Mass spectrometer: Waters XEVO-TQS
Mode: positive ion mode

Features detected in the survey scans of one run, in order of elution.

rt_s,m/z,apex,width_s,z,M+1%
452,445.821,1.3e7,16,-,-
453,751.210,1.5e7,66,-,-
453,751.274,1.5e7,29,-,-
453,446.269,1.5e7,106,-,-
453,753.962,1.2e7,13,-,-
455,343.846,1.5e7,79,-,-
455,445.949,1.5e7,62,-,-
455,326.754,1.4e7,16,-,-
456,327.074,1.2e7,12,-,-
458,341.285,1.5e7,63,-,-
458,240.458,1.4e7,21,-,-
458,340.133,1.4e7,16,-,-
458,250.381,1.4e7,23,-,-
460,709.925,1.5e7,14,-,-
460,144.747,1.4e7,36,-,-
460,343.782,1.4e7,47,-,-
462,578.516,1.5e7,97,-,-
462,750.506,1.2e7,7,-,-
463,750.570,1.3e7,11,-,-
463,754.218,1.2e7,5,-,-
464,445.885,1.4e7,10,-,-
464,621.722,1.2e7,16,-,-
464,622.554,1.2e7,10,-,-
465,149.804,1.5e7,7,-,-
465,324.577,1.5e7,68,-,-
465,326.690,1.3e7,31,-,-
465,578.580,1.3e7,17,-,-
466,666.464,1.4e7,83,-,-
467,388.528,1.4e7,17,-,-
470,402.163,1.4e7,80,-,-
471,324.897,1.5e7,66,-,-
471,325.025,1.5e7,10,-,-
471,343.974,1.4e7,19,-,-
472,754.282,1.3e7,72,-,-
472,533.709,1.2e7,8,-,-
473,665.888,1.5e7,95,-,-
473,760.939,1.3e7,10,-,-
474,326.946,1.2e7,10,-,-
475,326.369,1.4e7,8,-,-
476,145.067,1.5e7,162,-,-
476,322.849,1.3e7,19,-,-
476,322.785,1.2e7,9,-,-
477,326.626,1.5e7,24,-,-
478,334.692,1.5e7,25,-,-
478,324.513,1.3e7,44,-,-
478,340.133,1.3e7,15,-,-
479,324.641,1.5e7,73,-,-
479,326.561,1.5e7,33,-,-
479,402.291,1.4e7,31,-,-
479,343.910,1.3e7,5,-,-
481,250.381,1.5e7,69,-,-
481,162.289,1.5e7,67,-,-
482,161.584,1.5e7,79,-,-
482,326.498,1.4e7,38,-,-
482,325.025,1.4e7,8,-,-
483,326.369,1.2e7,5,-,-
484,402.099,1.3e7,66,-,-
484,402.355,1.2e7,11,-,-
485,324.961,1.5e7,58,-,-
485,665.824,1.5e7,91,-,-
485,233.480,1.5e7,62,-,-
485,234.184,1.4e7,38,-,-
485,754.346,1.3e7,67,-,-
485,709.798,1.3e7,20,-,-
485,750.570,1.1e7,9,-,-
487,754.090,1.5e7,83,-,-
487,144.747,1.4e7,72,-,-
487,445.885,1.3e7,66,-,-
488,490.501,1.4e7,60,-,-
488,685.923,1.2e7,11,-,-
489,621.722,1.5e7,66,-,-
490,402.035,1.4e7,81,-,-
490,577.684,1.4e7,10,-,-
490,181.303,1.3e7,11,-,-
494,710.374,1.5e7,86,-,-
494,754.410,1.3e7,11,-,-
494,515.722,1.2e7,7,-,-
495,322.656,1.1e7,8,-,-
496,534.541,1.5e7,62,-,-
497,709.862,1.4e7,75,-,-
497,402.355,1.4e7,52,-,-
497,149.676,1.3e7,19,-,-
497,445.821,1.3e7,60,-,-
497,326.626,1.2e7,11,-,-
497,326.433,1.1e7,9,-,-
498,754.218,1.5e7,68,-,-
498,578.580,1.3e7,49,-,-
498,402.291,1.3e7,49,-,-
500,753.962,1.3e7,61,-,-
500,325.025,1.2e7,12,-,-
501,144.683,1.5e7,78,-,-
502,401.971,1.4e7,48,-,-
502,489.669,1.1e7,7,-,-
503,710.438,1.5e7,58,-,-
503,343.910,1.1e7,7,-,-
505,533.709,1.5e7,64,-,-
505,235.464,1.1e7,10,-,-
506,446.077,1.5e7,84,-,-
507,709.925,1.5e7,72,-,-
507,446.397,1.4e7,59,-,-
